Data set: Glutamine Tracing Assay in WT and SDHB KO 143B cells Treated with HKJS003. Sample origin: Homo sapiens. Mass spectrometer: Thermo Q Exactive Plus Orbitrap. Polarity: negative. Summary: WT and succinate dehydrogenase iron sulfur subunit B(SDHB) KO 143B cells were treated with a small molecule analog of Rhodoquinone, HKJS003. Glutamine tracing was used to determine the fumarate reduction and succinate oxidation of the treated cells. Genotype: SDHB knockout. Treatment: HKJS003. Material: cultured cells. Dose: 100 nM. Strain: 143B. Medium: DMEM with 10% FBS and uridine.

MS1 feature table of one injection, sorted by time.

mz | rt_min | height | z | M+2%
251.105 | 12.99 | 1.0e5 | - | -
215.093 | 12.99 | 9.9e4 | - | -
201.089 | 12.99 | 9.8e4 | - | -
180.041 | 12.99 | 9.7e4 | - | -
246.100 | 12.99 | 9.6e4 | - | -
174.041 | 12.99 | 9.5e4 | - | -
163.050 | 12.99 | 9.5e4 | - | -
123.038 | 12.99 | 9.3e4 | - | -
79.029 | 12.99 | 9.2e4 | - | -
97.003 | 12.99 | 9.2e4 | - | -
144.019 | 12.99 | 9.1e4 | - | -
215.057 | 12.99 | 9.1e4 | - | -
192.077 | 12.99 | 8.9e4 | - | -
188.046 | 12.99 | 8.8e4 | - | -
182.056 | 12.99 | 8.8e4 | - | -
164.065 | 12.99 | 8.8e4 | - | -
197.082 | 12.99 | 8.7e4 | - | -
172.070 | 12.99 | 8.7e4 | - | -
257.116 | 12.99 | 8.6e4 | - | -
94.040 | 12.99 | 8.5e4 | - | -
119.035 | 12.99 | 8.3e4 | - | -
227.068 | 12.99 | 8.1e4 | - | -
215.068 | 12.99 | 8.1e4 | - | -
108.032 | 12.99 | 8.0e4 | - | -
135.038 | 12.99 | 7.7e4 | - | -
119.043 | 12.99 | 7.6e4 | - | -
149.082 | 12.99 | 7.5e4 | - | -
186.042 | 12.99 | 7.2e4 | - | -
268.096 | 12.99 | 7.2e4 | - | -
231.089 | 12.99 | 7.2e4 | - | -
206.068 | 12.99 | 7.1e4 | - | -
221.068 | 12.99 | 7.1e4 | - | -
192.089 | 12.99 | 7.1e4 | - | -
226.110 | 12.99 | 7.0e4 | - | -
160.070 | 12.99 | 7.0e4 | - | -
281.116 | 12.99 | 6.9e4 | - | -
139.014 | 12.99 | 6.6e4 | - | -
126.019 | 12.99 | 6.5e4 | - | -
259.095 | 12.99 | 6.4e4 | - | -
273.111 | 12.99 | 6.4e4 | - | -
234.100 | 12.99 | 6.2e4 | - | -
238.085 | 12.99 | 6.2e4 | - | -
242.068 | 12.99 | 6.2e4 | - | -
93.045 | 12.99 | 6.0e4 | - | -
238.073 | 12.99 | 5.8e4 | - | -
167.045 | 12.99 | 5.6e4 | - | -
231.100 | 12.99 | 5.5e4 | - | -
285.111 | 12.99 | 5.5e4 | - | -
112.003 | 13.02 | 6.5e4 | - | -
186.067 | 13.04 | 6.5e4 | - | -
84.027 | 13.04 | 6.1e4 | - | -
94.003 | 13.07 | 2.9e5 | - | -
158.054 | 13.07 | 8.5e4 | - | -
109.003 | 13.07 | 8.2e4 | - | -
178.073 | 13.07 | 6.7e4 | - | -
141.066 | 13.07 | 6.6e4 | - | -
194.056 | 13.07 | 6.3e4 | - | -
133.013 | 13.11 | 5.6e4 | - | -
274.881 | 13.14 | 7.8e4 | - | -
90.970 | 13.14 | 6.3e4 | - | -
125.023 | 13.16 | 5.8e4 | - | -
186.067 | 13.19 | 6.4e4 | - | -
188.046 | 13.19 | 5.4e4 | - | -
182.056 | 13.23 | 5.6e4 | - | -
178.073 | 13.23 | 5.5e4 | - | -
161.913 | 13.28 | 6.8e4 | - | -
131.083 | 13.31 | 1.5e5 | - | -
99.044 | 13.36 | 6.3e4 | - | -
216.853 | 13.38 | 1.6e5 | - | -
116.042 | 13.38 | 5.9e4 | - | -
74.992 | 13.43 | 1.8e5 | - | -
118.932 | 13.43 | 6.4e4 | - | -
117.020 | 13.45 | 2.2e5 | - | -
212.057 | 13.45 | 9.6e4 | - | -
147.055 | 13.45 | 9.2e4 | - | -
97.003 | 13.45 | 9.1e4 | - | -
186.067 | 13.45 | 6.7e4 | - | -
197.083 | 13.45 | 6.6e4 | - | -
164.065 | 13.45 | 6.6e4 | - | -
119.035 | 13.45 | 6.6e4 | - | -
194.057 | 13.45 | 5.9e4 | - | -
149.082 | 13.45 | 5.8e4 | - | -
121.003 | 13.45 | 5.7e4 | - | -
129.029 | 13.45 | 5.5e4 | - | -
163.050 | 13.48 | 6.6e4 | - | -
294.831 | 13.52 | 7.6e4 | - | -
76.987 | 13.55 | 6.5e4 | - | -
200.173 | 13.55 | 5.5e4 | - | -
221.068 | 13.55 | 5.4e4 | - | -
160.070 | 13.57 | 5.5e4 | - | -
146.046 | 13.60 | 7.4e4 | - | -
111.044 | 13.60 | 6.3e4 | - | -
196.928 | 13.60 | 6.0e4 | - | -
188.046 | 13.60 | 5.4e4 | - | -
197.058 | 13.62 | 6.1e4 | - | -
134.061 | 13.65 | 7.1e4 | - | -
164.115 | 13.67 | 7.5e4 | - | -
118.008 | 13.67 | 7.0e4 | - | -
153.091 | 13.67 | 6.5e4 | - | -
155.070 | 13.67 | 6.2e4 | - | -
117.019 | 13.69 | 1.9e5 | - | -
108.032 | 13.69 | 5.9e4 | - | -
194.057 | 13.72 | 7.2e4 | - | -
143.045 | 13.72 | 5.7e4 | - | -
99.044 | 13.74 | 5.5e4 | - | -
135.894 | 13.77 | 3.1e5 | - | -
228.932 | 13.77 | 1.2e5 | - | -
76.003 | 13.79 | 2.0e5 | - | -
119.035 | 13.79 | 5.7e4 | - | -
146.046 | 13.79 | 5.6e4 | - | -
117.020 | 13.81 | 1.8e5 | - | -
200.173 | 13.81 | 5.4e4 | - | -
125.023 | 13.84 | 5.5e4 | - | -
116.042 | 13.86 | 6.1e4 | - | -
88.003 | 13.86 | 6.0e4 | - | -
99.008 | 13.86 | 6.0e4 | - | -
90.970 | 13.89 | 6.5e4 | - | -
133.065 | 13.89 | 5.5e4 | - | -
140.965 | 13.94 | 6.8e4 | - | -
186.067 | 13.94 | 6.5e4 | - | -
99.044 | 13.94 | 5.5e4 | - | -
136.961 | 13.96 | 8.0e4 | - | -
173.117 | 13.96 | 6.2e4 | - | -
164.057 | 13.98 | 6.9e4 | - | -
117.020 | 14.01 | 3.1e5 | - | -
146.046 | 14.01 | 9.7e4 | - | -
192.077 | 14.01 | 9.7e4 | - | -
136.014 | 14.01 | 9.2e4 | - | -
187.073 | 14.01 | 9.0e4 | - | -
215.068 | 14.01 | 8.7e4 | - | -
167.045 | 14.01 | 7.8e4 | - | -
84.027 | 14.01 | 7.1e4 | - | -
137.071 | 14.01 | 6.4e4 | - | -
192.088 | 14.01 | 5.9e4 | - | -
112.998 | 14.01 | 5.4e4 | - | -
206.068 | 14.03 | 8.2e4 | - | -
135.038 | 14.03 | 7.9e4 | - | -
144.110 | 14.03 | 6.5e4 | - | -
174.030 | 14.03 | 5.4e4 | - | -
207.052 | 14.03 | 5.4e4 | - | -
201.089 | 14.06 | 7.6e4 | - | -
108.032 | 14.06 | 7.4e4 | - | -
153.091 | 14.06 | 6.8e4 | - | -
154.959 | 14.06 | 5.6e4 | - | -
211.073 | 14.13 | 1.5e5 | - | -
174.041 | 14.13 | 1.0e5 | - | -
197.083 | 14.13 | 8.5e4 | - | -
178.073 | 14.13 | 8.0e4 | - | -
186.041 | 14.13 | 7.3e4 | - | -
119.043 | 14.13 | 6.8e4 | - | -
181.072 | 14.13 | 6.2e4 | - | -
168.077 | 14.13 | 5.5e4 | - | -
196.036 | 14.13 | 5.5e4 | - | -
117.020 | 14.15 | 2.8e5 | - | -
104.024 | 14.15 | 1.6e5 | - | -
218.068 | 14.15 | 1.4e5 | - | -
132.039 | 14.15 | 1.3e5 | - | -
149.054 | 14.15 | 1.1e5 | - | -
119.035 | 14.15 | 1.1e5 | - | -
84.019 | 14.15 | 1.1e5 | - | -
220.084 | 14.15 | 1.1e5 | - | -
144.019 | 14.15 | 1.0e5 | - | -
94.040 | 14.15 | 9.6e4 | - | -
168.041 | 14.15 | 9.2e4 | - | -
182.056 | 14.15 | 9.0e4 | - | -
163.050 | 14.15 | 8.5e4 | - | -
79.029 | 14.15 | 8.5e4 | - | -
164.065 | 14.15 | 8.1e4 | - | -
109.003 | 14.15 | 8.0e4 | - | -
215.057 | 14.15 | 8.0e4 | - | -
180.041 | 14.15 | 7.9e4 | - | -
215.068 | 14.15 | 7.2e4 | - | -
112.003 | 14.15 | 6.9e4 | - | -
124.014 | 14.15 | 6.9e4 | - | -
160.070 | 14.15 | 6.7e4 | - | -
139.014 | 14.15 | 6.7e4 | - | -
93.045 | 14.15 | 6.2e4 | - | -
121.059 | 14.15 | 6.2e4 | - | -
156.041 | 14.15 | 6.2e4 | - | -
95.060 | 14.15 | 5.9e4 | - | -
92.013 | 14.15 | 5.8e4 | - | -
134.054 | 14.15 | 5.4e4 | - | -
159.102 | 14.18 | 8.6e4 | - | -
133.065 | 14.20 | 6.0e4 | - | -
196.928 | 14.20 | 5.9e4 | - | -
117.019 | 14.27 | 2.0e5 | - | -
125.023 | 14.27 | 6.2e4 | - | -
129.029 | 14.27 | 5.6e4 | - | -
72.992 | 14.27 | 5.4e4 | - | -
121.032 | 14.35 | 7.4e4 | - | -
151.039 | 14.35 | 5.6e4 | - | -
196.928 | 14.37 | 5.7e4 | - | -
155.070 | 14.37 | 5.6e4 | - | -
117.020 | 14.42 | 2.8e5 | - | -
180.041 | 14.42 | 1.1e5 | - | -
146.046 | 14.42 | 1.0e5 | - | -
215.068 | 14.42 | 9.4e4 | - | -
172.070 | 14.42 | 8.7e4 | - | -
217.084 | 14.42 | 7.4e4 | - | -
106.036 | 14.42 | 7.3e4 | - | -
197.058 | 14.42 | 7.2e4 | - | -
112.003 | 14.42 | 7.1e4 | - | -
149.082 | 14.42 | 6.8e4 | - | -
201.041 | 14.42 | 6.7e4 | - | -
131.043 | 14.42 | 6.4e4 | - | -
99.008 | 14.42 | 5.8e4 | - | -
111.008 | 14.42 | 5.7e4 | - | -
216.052 | 14.42 | 5.7e4 | - | -
99.044 | 14.44 | 6.2e4 | - | -
188.082 | 14.44 | 6.1e4 | - | -
170.072 | 14.44 | 5.9e4 | - | -
176.065 | 14.44 | 5.8e4 | - | -
186.041 | 14.44 | 5.7e4 | - | -
88.003 | 14.47 | 5.4e4 | - | -
109.003 | 14.49 | 7.4e4 | - | -
153.091 | 14.49 | 6.2e4 | - | -
92.032 | 14.52 | 7.9e4 | - | -
93.000 | 14.52 | 7.2e4 | - | -
226.085 | 14.52 | 5.5e4 | - | -
113.060 | 14.54 | 6.2e4 | - | -
213.149 | 14.56 | 6.6e4 | - | -
173.118 | 14.56 | 5.9e4 | - | -
117.020 | 14.61 | 1.8e5 | - | -
108.032 | 14.69 | 9.6e4 | - | -
186.067 | 14.69 | 7.6e4 | - | -
226.110 | 14.69 | 5.5e4 | - | -
169.086 | 14.69 | 5.4e4 | - | -
117.020 | 14.71 | 2.8e5 | - | -
119.035 | 14.71 | 9.1e4 | - | -
158.054 | 14.71 | 9.1e4 | - | -
106.048 | 14.71 | 8.7e4 | - | -
206.068 | 14.71 | 8.3e4 | - | -
197.057 | 14.71 | 8.2e4 | - | -
180.041 | 14.71 | 7.6e4 | - | -
92.013 | 14.71 | 7.1e4 | - | -
156.041 | 14.71 | 6.9e4 | - | -
96.044 | 14.71 | 6.8e4 | - | -
188.046 | 14.71 | 6.7e4 | - | -
72.992 | 14.71 | 6.4e4 | - | -
131.043 | 14.71 | 6.4e4 | - | -
174.030 | 14.71 | 6.2e4 | - | -
119.043 | 14.71 | 6.0e4 | - | -
122.054 | 14.71 | 5.6e4 | - | -
181.051 | 14.71 | 5.6e4 | - | -
209.068 | 14.71 | 5.5e4 | - | -
113.060 | 14.73 | 7.3e4 | - | -
137.071 | 14.73 | 6.6e4 | - | -
151.039 | 14.73 | 6.2e4 | - | -
117.020 | 14.81 | 2.6e5 | - | -
136.039 | 14.81 | 9.1e4 | - | -
176.065 | 14.81 | 6.2e4 | - | -
101.018 | 14.88 | 6.4e4 | - | -
118.004 | 14.90 | 1.2e5 | - | -
201.089 | 14.90 | 8.6e4 | - | -
197.083 | 14.90 | 7.6e4 | - | -
106.044 | 14.90 | 7.1e4 | - | -
187.081 | 14.90 | 6.3e4 | - | -
165.066 | 14.90 | 6.3e4 | - | -
199.098 | 14.90 | 6.1e4 | - | -
188.082 | 14.90 | 5.7e4 | - | -
123.066 | 14.93 | 7.4e4 | - | -
181.072 | 14.93 | 7.3e4 | - | -
140.965 | 14.93 | 7.3e4 | - | -
134.054 | 14.93 | 6.3e4 | - | -
139.061 | 14.93 | 5.7e4 | - | -
88.003 | 14.93 | 5.4e4 | - | -
74.992 | 15.00 | 2.2e5 | - | -
121.003 | 15.00 | 8.4e4 | - | -
155.070 | 15.00 | 5.5e4 | - | -
140.071 | 15.00 | 5.4e4 | - | -
72.008 | 15.02 | 9.0e4 | - | -
139.014 | 15.02 | 7.9e4 | - | -
93.045 | 15.02 | 7.7e4 | - | -
122.071 | 15.02 | 7.4e4 | - | -
156.041 | 15.02 | 7.2e4 | - | -
87.039 | 15.02 | 6.7e4 | - | -
121.059 | 15.02 | 6.6e4 | - | -
95.060 | 15.02 | 6.3e4 | - | -
132.031 | 15.02 | 6.1e4 | - | -
192.088 | 15.02 | 5.7e4 | - | -
109.003 | 15.05 | 1.1e5 | - | -
186.041 | 15.05 | 5.6e4 | - | -
116.042 | 15.07 | 6.8e4 | - | -
209.068 | 15.07 | 5.6e4 | - | -
169.086 | 15.07 | 5.5e4 | - | -
153.091 | 15.10 | 6.9e4 | - | -
235.953 | 15.10 | 5.9e4 | - | -
182.963 | 15.12 | 6.7e4 | - | -
144.110 | 15.12 | 6.6e4 | - | -
196.910 | 15.12 | 5.8e4 | - | -
194.056 | 15.17 | 9.1e4 | - | -
135.038 | 15.17 | 8.6e4 | - | -
188.046 | 15.17 | 7.0e4 | - | -
99.008 | 15.17 | 6.0e4 | - | -
117.020 | 15.19 | 3.0e5 | - | -
178.073 | 15.19 | 1.0e5 | - | -
164.057 | 15.19 | 8.0e4 | - | -
124.014 | 15.19 | 7.2e4 | - | -
140.034 | 15.19 | 6.0e4 | - | -
197.057 | 15.19 | 5.8e4 | - | -
131.043 | 15.19 | 5.8e4 | - | -
169.086 | 15.27 | 5.5e4 | - | -
121.032 | 15.29 | 6.0e4 | - | -
151.039 | 15.31 | 6.2e4 | - | -
200.173 | 15.31 | 6.0e4 | - | -
117.020 | 15.34 | 3.1e5 | - | -
139.061 | 15.34 | 7.4e4 | - | -
143.045 | 15.34 | 6.1e4 | - | -
108.032 | 15.36 | 8.4e4 | - | -
197.057 | 15.36 | 6.8e4 | - | -
151.070 | 15.36 | 5.7e4 | - | -
216.052 | 15.36 | 5.6e4 | - | -
140.071 | 15.36 | 5.4e4 | - | -
130.050 | 15.39 | 5.8e4 | - | -
90.922 | 15.39 | 5.5e4 | - | -
215.057 | 15.41 | 5.4e4 | - | -
169.086 | 15.44 | 6.2e4 | - | -
113.060 | 15.46 | 7.0e4 | - | -
153.091 | 15.46 | 6.8e4 | - | -
118.932 | 15.48 | 5.8e4 | - | -
216.052 | 15.48 | 5.5e4 | - | -
106.043 | 15.51 | 6.6e4 | - | -
139.061 | 15.53 | 7.4e4 | - | -
174.030 | 15.53 | 7.1e4 | - | -
134.054 | 15.53 | 5.5e4 | - | -
130.094 | 15.58 | 5.5e4 | - | -
96.959 | 15.60 | 6.7e4 | - | -
80.010 | 15.60 | 6.6e4 | - | -
130.058 | 15.60 | 5.9e4 | - | -
117.020 | 15.63 | 2.7e5 | - | -
99.044 | 15.63 | 6.5e4 | - | -
106.043 | 15.63 | 6.4e4 | - | -
187.073 | 15.63 | 6.0e4 | - | -
196.909 | 15.63 | 5.6e4 | - | -
127.075 | 15.65 | 7.7e4 | - | -
159.102 | 15.65 | 7.7e4 | - | -
176.065 | 15.65 | 5.9e4 | - | -
108.027 | 15.65 | 5.6e4 | - | -
140.071 | 15.65 | 5.6e4 | - | -
209.067 | 15.68 | 5.5e4 | - | -
133.065 | 15.68 | 5.5e4 | - | -
200.173 | 15.68 | 5.4e4 | - | -
111.008 | 15.68 | 5.4e4 | - | -
119.043 | 15.70 | 7.1e4 | - | -
111.044 | 15.70 | 7.0e4 | - | -
101.018 | 15.70 | 6.9e4 | - | -
186.041 | 15.70 | 6.2e4 | - | -
182.963 | 15.70 | 6.1e4 | - | -
106.048 | 15.70 | 5.6e4 | - | -
216.052 | 15.77 | 6.0e4 | - | -
186.067 | 15.80 | 7.2e4 | - | -
218.104 | 15.82 | 8.5e4 | - | -
106.036 | 15.82 | 7.9e4 | - | -
217.084 | 15.82 | 7.7e4 | - | -
197.082 | 15.82 | 7.3e4 | - | -
161.913 | 15.82 | 7.1e4 | - | -
192.041 | 15.82 | 7.0e4 | - | -
106.044 | 15.82 | 6.9e4 | - | -
134.054 | 15.82 | 6.4e4 | - | -
201.041 | 15.82 | 5.8e4 | - | -
147.019 | 15.82 | 5.4e4 | - | -
174.030 | 15.82 | 5.4e4 | - | -
128.913 | 15.85 | 7.3e4 | - | -
118.932 | 15.85 | 5.9e4 | - | -
173.117 | 15.87 | 7.3e4 | - | -
220.084 | 15.89 | 1.2e5 | - | -
137.071 | 15.89 | 9.0e4 | - | -
132.031 | 15.89 | 8.3e4 | - | -
213.149 | 15.89 | 6.9e4 | - | -
96.959 | 15.89 | 6.5e4 | - | -
216.928 | 15.92 | 6.3e4 | - | -
118.932 | 15.94 | 6.8e4 | - | -
95.060 | 15.97 | 6.9e4 | - | -
108.027 | 15.97 | 6.7e4 | - | -
190.081 | 15.97 | 6.6e4 | - | -
181.051 | 15.97 | 5.9e4 | - | -
170.072 | 15.97 | 5.7e4 | - | -
165.066 | 15.99 | 6.5e4 | - | -
106.048 | 16.02 | 9.1e4 | - | -
119.043 | 16.02 | 7.6e4 | - | -
140.071 | 16.02 | 6.5e4 | - | -
143.915 | 16.02 | 6.2e4 | - | -
136.961 | 16.02 | 5.4e4 | - | -
128.913 | 16.06 | 7.5e4 | - | -
130.094 | 16.06 | 5.6e4 | - | -
188.082 | 16.09 | 8.7e4 | - | -
195.052 | 16.09 | 7.8e4 | - | -
96.044 | 16.09 | 7.6e4 | - | -
106.043 | 16.09 | 7.5e4 | - | -
134.054 | 16.09 | 7.1e4 | - | -
206.057 | 16.09 | 6.5e4 | - | -
195.067 | 16.09 | 6.4e4 | - | -
99.044 | 16.09 | 6.0e4 | - | -
98.966 | 16.09 | 5.6e4 | - | -
197.058 | 16.11 | 7.5e4 | - | -
213.149 | 16.11 | 5.6e4 | - | -
118.050 | 16.14 | 7.4e4 | - | -
192.089 | 16.14 | 6.6e4 | - | -
173.118 | 16.14 | 6.4e4 | - | -
161.913 | 16.16 | 6.5e4 | - | -
